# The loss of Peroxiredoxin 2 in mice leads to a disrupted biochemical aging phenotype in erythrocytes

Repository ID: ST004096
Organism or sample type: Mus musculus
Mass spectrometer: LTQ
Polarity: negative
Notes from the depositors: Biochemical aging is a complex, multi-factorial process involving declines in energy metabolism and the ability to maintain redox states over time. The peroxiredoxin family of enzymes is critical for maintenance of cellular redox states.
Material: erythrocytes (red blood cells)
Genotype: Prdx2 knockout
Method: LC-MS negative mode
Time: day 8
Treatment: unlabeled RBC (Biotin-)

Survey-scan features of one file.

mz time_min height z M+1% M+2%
362.4 5.81 4.1e3 - - -
468.5 5.81 4.0e3 - - -
602.3 5.81 3.7e3 - - -
646.7 5.82 1.3e4 - - -
155.2 5.82 1.2e4 - - -
228.4 5.82 1.2e4 - - -
871.7 5.82 1.1e4 - - -
178.3 5.82 1.1e4 - - -
884.1 5.82 8.9e3 - - -
463.7 5.82 7.0e3 - - -
869.3 5.82 6.0e3 - - -
306.4 5.82 4.7e3 - - -
721.3 5.82 4.5e3 - - -
819.7 5.82 1.5e4 - - -
627.4 5.82 1.3e4 - - -
697.0 5.82 1.2e4 - - -
650.8 5.82 1.1e4 - - -
233.3 5.82 1.0e4 - - -
628.4 5.82 9.1e3 - - -
723.5 5.82 8.5e3 1 72 -
496.5 5.82 8.1e3 - - -
539.5 5.82 7.5e3 - - -
326.2 5.82 5.8e3 - - -
804.2 5.82 5.6e3 - - -
905.8 5.82 5.1e3 - - -
429.4 5.82 5.1e3 - - -
816.3 5.82 4.9e3 - - -
377.3 5.82 4.8e3 - - -
385.3 5.82 4.5e3 - - -
428.3 5.82 4.5e3 - - -
247.2 5.82 4.2e3 - - -
577.8 5.82 3.2e3 - - -
859.9 5.83 1.5e4 - - -
197.3 5.83 1.4e4 - - -
859.2 5.83 1.1e4 - - -
648.0 5.83 1.1e4 - - -
610.4 5.83 8.8e3 - - -
192.3 5.83 5.7e3 - - -
217.1 5.83 5.6e3 - - -
387.1 5.83 5.3e3 - - -
